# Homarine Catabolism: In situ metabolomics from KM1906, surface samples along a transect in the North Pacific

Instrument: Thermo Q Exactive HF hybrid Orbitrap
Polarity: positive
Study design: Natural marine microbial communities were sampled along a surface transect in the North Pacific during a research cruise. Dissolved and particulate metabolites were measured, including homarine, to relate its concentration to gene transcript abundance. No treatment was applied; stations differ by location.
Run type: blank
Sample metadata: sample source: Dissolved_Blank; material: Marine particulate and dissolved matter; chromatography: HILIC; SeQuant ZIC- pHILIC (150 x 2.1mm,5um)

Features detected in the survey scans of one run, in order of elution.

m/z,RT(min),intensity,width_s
301.097,2.05,5.9e4,10
208.133,2.05,3.9e4,16
183.055,2.08,7.5e4,11
157.083,2.08,5.4e4,5
284.206,2.08,2.7e4,8
343.295,2.09,7.4e4,18
289.121,2.09,4.6e4,6
214.180,2.09,4.3e4,11
141.102,2.09,3.7e4,9
278.196,2.09,3.6e4,4
312.229,2.09,3.3e4,9
157.170,2.09,2.5e4,12
218.175,2.09,2.5e4,6
208.087,2.09,2.4e4,6
324.217,2.09,2.4e4,16
242.081,2.09,2.2e4,4
332.186,2.09,2.2e4,10
520.355,2.11,9.2e4,6
291.137,2.11,8.8e4,5
246.206,2.11,8.6e4,11
490.058,2.11,7.6e4,5
189.113,2.11,5.6e4,15
160.133,2.11,5.3e4,7
296.141,2.11,3.6e4,12
359.209,2.11,3.5e4,7
240.123,2.11,2.9e4,6
185.129,2.11,2.8e4,9
428.276,2.11,2.7e4,14
150.027,2.11,2.5e4,12
140.143,2.11,2.2e4,6
71.069,2.11,2.0e4,7
196.087,2.12,8.0e4,11
364.072,2.12,5.9e4,5
158.071,2.12,5.2e4,9
267.084,2.12,5.0e4,7
451.426,2.12,4.5e4,5
160.152,2.12,2.3e4,5
133.086,2.14,9.4e4,5
211.144,2.14,9.1e4,9
286.012,2.14,8.0e4,10
513.134,2.14,5.8e4,7
275.233,2.14,4.9e4,5
466.982,2.14,4.4e4,6
274.212,2.14,4.0e4,6
227.335,2.14,3.4e4,16
274.086,2.14,3.1e4,7
88.096,2.14,3.0e4,11
680.480,2.14,2.5e4,9
159.030,2.14,2.1e4,12
177.112,2.15,5.1e4,5
86.097,2.15,4.9e4,41
249.136,2.15,4.3e4,5
223.116,2.15,4.2e4,9
84.081,2.15,3.9e4,13
113.776,2.15,3.5e4,5
66.035,2.15,2.9e4,94
219.047,2.15,2.3e4,9
134.060,2.17,7.2e4,5
122.060,2.17,5.9e4,10
113.079,2.17,4.3e4,6
136.100,2.17,3.9e4,13
201.160,2.17,2.1e4,5
245.222,2.18,3.2e4,7
226.083,2.20,8.6e4,5
206.045,2.20,5.7e4,7
222.053,2.20,5.3e4,5
129.102,2.21,5.2e4,15
254.045,2.21,5.0e4,5
133.076,2.21,4.7e4,5
273.102,2.21,4.6e4,7
225.055,2.21,4.2e4,5
347.002,2.23,7.0e4,4
277.061,2.23,6.0e4,5
253.097,2.23,3.1e4,9
142.086,2.24,9.1e4,17
99.044,2.24,8.7e4,5
241.155,2.24,8.7e4,356
237.066,2.24,8.0e4,5
173.117,2.24,8.0e4,5
129.091,2.24,7.8e4,5
264.181,2.24,7.6e4,9
208.097,2.24,7.5e4,5
240.077,2.24,7.5e4,5
191.045,2.24,7.3e4,5
256.165,2.24,6.4e4,5
242.139,2.24,6.3e4,5
244.154,2.24,5.9e4,5
229.061,2.24,4.9e4,5
228.123,2.24,4.8e4,7
193.134,2.24,4.8e4,5
178.086,2.24,4.7e4,20
275.081,2.24,4.6e4,10
193.002,2.24,4.6e4,33
205.061,2.24,4.3e4,5
216.102,2.24,4.2e4,4
106.066,2.24,3.9e4,6
265.097,2.24,3.9e4,9
180.021,2.24,3.7e4,8
290.196,2.24,3.4e4,5
244.264,2.24,3.0e4,36
264.077,2.24,2.8e4,4
204.123,2.26,9.5e4,4
187.087,2.26,9.4e4,5
128.049,2.26,9.4e4,5
206.140,2.26,9.4e4,7
243.076,2.26,8.9e4,5
262.165,2.26,8.5e4,5
94.029,2.26,8.2e4,11
248.163,2.26,8.0e4,6
291.076,2.26,7.2e4,4
197.128,2.26,7.0e4,6
139.075,2.26,6.6e4,5
255.076,2.26,6.4e4,6
216.123,2.26,6.1e4,7
249.095,2.26,6.0e4,5
178.050,2.26,5.8e4,4
82.066,2.26,5.8e4,5
181.086,2.26,5.7e4,6
127.087,2.26,5.7e4,7
184.097,2.26,5.5e4,10
230.045,2.26,5.4e4,5
211.108,2.26,5.2e4,9
182.081,2.26,4.8e4,8
159.102,2.26,4.7e4,5
136.039,2.26,4.5e4,11
257.056,2.26,4.4e4,5
185.071,2.26,3.9e4,22
224.128,2.26,3.4e4,5
77.039,2.26,3.1e4,32
176.070,2.26,3.0e4,15
221.071,2.26,2.8e4,13
210.112,2.26,2.7e4,8
315.301,2.27,6.9e4,13
186.055,2.27,5.8e4,22
167.045,2.27,5.5e4,8
138.085,2.27,5.2e4,8
164.070,2.27,5.1e4,5
227.331,2.27,3.5e4,14
262.144,2.27,2.6e4,15
230.248,2.29,8.7e4,13
105.074,2.29,8.0e4,52
240.066,2.29,7.7e4,11
328.164,2.29,4.9e4,5
166.050,2.29,4.7e4,14
99.092,2.29,4.2e4,41
141.031,2.29,3.7e4,13
105.044,2.29,3.5e4,16
139.018,2.30,4.7e4,36
128.071,2.30,3.3e4,22
136.112,2.30,2.5e4,49
84.057,2.30,2.3e4,8
329.280,2.32,4.5e4,28
112.087,2.32,3.4e4,17
193.095,2.32,3.4e4,13
120.056,2.33,2.9e4,15
212.033,2.33,2.9e4,34
226.211,2.33,2.5e4,26
213.160,2.33,1.9e4,6
150.091,2.33,1.9e4,13
133.134,2.35,4.2e4,69
134.090,2.35,2.2e4,11
97.992,2.37,2.7e4,32
159.030,2.37,2.7e4,104
191.128,2.37,2.1e4,6
239.128,2.37,1.9e4,6
111.056,2.38,5.8e4,25
147.080,2.38,2.3e4,9
168.946,2.38,2.2e4,30
183.149,2.38,2.0e4,19
162.984,2.38,1.9e4,8
680.481,2.38,1.7e4,8
142.004,2.38,1.6e4,8
315.190,2.40,6.7e4,21
360.248,2.40,6.5e4,35
288.123,2.40,5.8e4,12
132.121,2.40,2.9e4,44
84.058,2.40,2.4e4,9
197.128,2.40,2.2e4,8
288.113,2.41,2.9e4,49
304.248,2.41,2.6e4,47
192.096,2.43,5.5e4,23
105.044,2.46,2.9e4,21
399.891,2.46,1.9e4,9
256.059,2.46,1.8e4,23
174.074,2.47,4.4e4,27
121.040,2.49,2.3e4,19
213.094,2.49,1.9e4,6
149.071,2.50,2.0e4,18
493.327,2.50,1.9e4,9
130.967,2.52,9.2e4,20
400.992,2.52,5.0e4,61
139.058,2.52,4.2e4,27
145.979,2.52,4.0e4,35
157.170,2.52,3.4e4,22
218.936,2.52,3.2e4,27
126.066,2.52,2.5e4,77
158.096,2.52,2.1e4,15
239.128,2.52,2.0e4,155
153.066,2.52,1.5e4,6
324.846,2.53,6.5e4,11
322.847,2.53,5.0e4,11
192.889,2.53,3.7e4,17
72.045,2.53,3.5e4,20
221.897,2.53,3.3e4,17
220.108,2.53,3.3e4,40
194.887,2.53,2.7e4,18
162.009,2.53,2.4e4,16
193.134,2.53,2.1e4,8
312.229,2.53,1.8e4,11
183.169,2.53,1.8e4,7
79.022,2.53,1.8e4,4
104.107,2.53,1.6e4,21
105.954,2.55,5.3e4,14
219.899,2.55,3.5e4,16
326.844,2.55,3.2e4,11
156.991,2.55,2.9e4,29
227.326,2.55,2.6e4,18
147.977,2.55,2.4e4,17
340.348,2.55,1.9e4,10
234.912,2.55,1.7e4,8
194.997,2.55,1.6e4,11
357.967,2.56,5.1e4,59
174.066,2.56,4.4e4,28
135.055,2.56,3.3e4,27
357.098,2.56,2.8e4,29
196.076,2.56,2.7e4,18
709.515,2.56,2.1e4,10
150.128,2.56,2.0e4,6
187.050,2.58,9.3e4,41
121.966,2.58,3.4e4,13
478.865,2.58,2.6e4,103
356.880,2.58,2.0e4,4
193.102,2.58,1.9e4,14
227.201,2.58,1.6e4,12
141.113,2.60,9.3e4,8
442.869,2.60,4.4e4,12
411.989,2.60,4.3e4,11
132.965,2.60,4.2e4,13
444.867,2.60,3.8e4,13
339.920,2.60,3.0e4,44
144.927,2.60,3.0e4,37
84.058,2.60,2.7e4,6
148.052,2.60,2.7e4,22
239.944,2.60,2.7e4,13
456.884,2.60,2.5e4,30
312.910,2.60,2.3e4,6
191.128,2.60,2.2e4,36
172.039,2.60,1.9e4,37
148.034,2.60,1.9e4,15
95.019,2.60,1.6e4,21
177.115,2.61,8.8e4,43
62.982,2.61,8.1e4,39
164.034,2.61,4.3e4,86
313.177,2.61,3.0e4,22
237.946,2.61,2.7e4,15
358.235,2.61,2.4e4,48
190.061,2.61,2.2e4,23
474.894,2.63,3.4e4,20
164.136,2.63,3.1e4,89
359.966,2.63,2.8e4,36
98.051,2.64,3.3e4,5
184.097,2.64,2.1e4,6
413.988,2.64,1.9e4,15
227.322,2.66,2.4e4,27
71.050,2.66,2.2e4,31
304.175,2.66,1.8e4,23
213.093,2.67,1.6e4,9
124.112,2.69,2.5e4,24
251.223,2.69,2.5e4,16
99.044,2.69,1.5e4,6
107.071,2.70,7.9e4,29
124.097,2.70,7.2e4,14
342.107,2.70,4.3e4,92
109.076,2.70,2.8e4,40
278.903,2.72,3.5e4,14
88.096,2.72,2.2e4,56
338.056,2.72,2.0e4,28
428.275,2.72,1.7e4,22
164.107,2.72,1.6e4,18
183.169,2.72,1.5e4,9
384.978,2.73,4.7e4,73
138.066,2.73,3.8e4,26
91.051,2.73,2.8e4,47
169.086,2.73,2.1e4,22
114.055,2.73,1.8e4,8
312.910,2.73,1.7e4,4
170.154,2.73,1.7e4,13
246.243,2.73,1.6e4,8
212.074,2.75,7.7e4,27
111.067,2.75,3.7e4,28
78.034,2.75,2.5e4,7
262.144,2.75,2.5e4,8
322.910,2.75,2.4e4,22
108.045,2.75,1.6e4,18
184.181,2.76,9.3e4,313
102.059,2.76,8.0e4,18
84.057,2.76,3.5e4,12
233.186,2.76,3.1e4,32
199.988,2.76,2.0e4,6
339.088,2.76,2.0e4,7
356.279,2.76,1.9e4,9
243.207,2.76,1.9e4,41
230.064,2.76,1.8e4,9
460.270,2.76,1.7e4,5
202.144,2.76,1.7e4,10
96.056,2.78,4.7e4,21
99.049,2.78,3.0e4,18
73.040,2.78,2.1e4,7
117.066,2.78,1.6e4,6
101.055,2.80,2.7e4,20
97.051,2.80,2.6e4,21
144.081,2.80,2.5e4,41
179.064,2.80,2.3e4,56
196.076,2.80,1.5e4,10
146.071,2.81,2.8e4,11
60.058,2.81,2.4e4,43
120.081,2.81,2.1e4,9
397.974,2.81,1.6e4,6
84.081,2.83,3.0e4,37
84.058,2.83,2.4e4,32
125.082,2.83,2.3e4,56
399.891,2.83,2.2e4,54
115.076,2.83,2.1e4,18
239.149,2.83,1.8e4,13
140.071,2.83,1.5e4,17
131.090,2.84,3.0e4,34
100.052,2.84,2.4e4,16
360.180,2.84,2.3e4,32
200.128,2.84,2.2e4,38
182.117,2.84,2.2e4,8
147.080,2.84,2.0e4,51
183.102,2.86,2.6e4,11
552.871,2.86,2.3e4,64
105.070,2.86,2.1e4,13
213.093,2.86,1.6e4,11
91.030,2.89,6.8e4,305
137.035,2.89,3.6e4,19
140.143,2.89,2.9e4,46
186.149,2.89,2.1e4,71
521.358,2.89,2.1e4,14
427.025,2.89,1.9e4,6
191.013,2.89,1.7e4,14
160.023,2.89,1.5e4,6
294.952,2.90,6.7e4,81
155.045,2.90,5.0e4,22
386.976,2.90,2.7e4,77
156.991,2.90,2.3e4,26
137.107,2.90,2.0e4,24
218.211,2.90,1.9e4,35
99.044,2.90,1.7e4,6
263.041,2.90,1.7e4,14
157.097,2.90,1.7e4,9
225.065,2.90,1.6e4,6
158.096,2.92,2.3e4,51
183.149,2.92,2.2e4,20
401.887,2.92,2.0e4,21
162.009,2.92,2.0e4,6
185.117,2.93,1.8e4,7
318.301,2.93,1.6e4,7
356.279,2.93,1.6e4,8
251.223,2.93,1.5e4,6
165.139,2.93,1.5e4,9
396.916,2.95,3.9e4,80
148.097,2.95,2.9e4,27
216.123,2.95,1.9e4,20
120.081,2.95,1.8e4,16
262.238,2.95,1.8e4,7
371.327,2.95,1.8e4,10
116.053,2.95,1.8e4,18
119.086,2.95,1.6e4,8
198.112,2.95,1.5e4,18
286.117,2.96,6.1e4,116
335.978,2.96,4.4e4,28
114.105,2.96,2.4e4,87
113.060,2.96,2.1e4,45
184.097,2.96,1.8e4,14
382.130,2.96,1.8e4,19
143.107,2.96,1.6e4,33
131.075,2.98,7.0e4,19
183.168,2.98,2.0e4,20
105.034,2.98,2.0e4,49
460.270,2.98,1.5e4,5
176.071,2.99,3.1e4,33
125.060,2.99,2.0e4,38
176.062,2.99,2.0e4,9
142.004,2.99,2.0e4,10
170.154,2.99,1.9e4,8
198.149,2.99,1.7e4,14
216.095,3.01,4.0e4,26
73.040,3.01,2.0e4,6
141.983,3.01,1.7e4,20
302.305,3.01,1.6e4,23
105.045,3.03,4.2e4,57
101.071,3.03,3.5e4,67
156.044,3.03,2.7e4,33
291.105,3.03,2.3e4,41
115.076,3.03,2.2e4,22
203.139,3.03,1.9e4,23
115.087,3.03,1.6e4,16
104.037,3.03,1.5e4,13
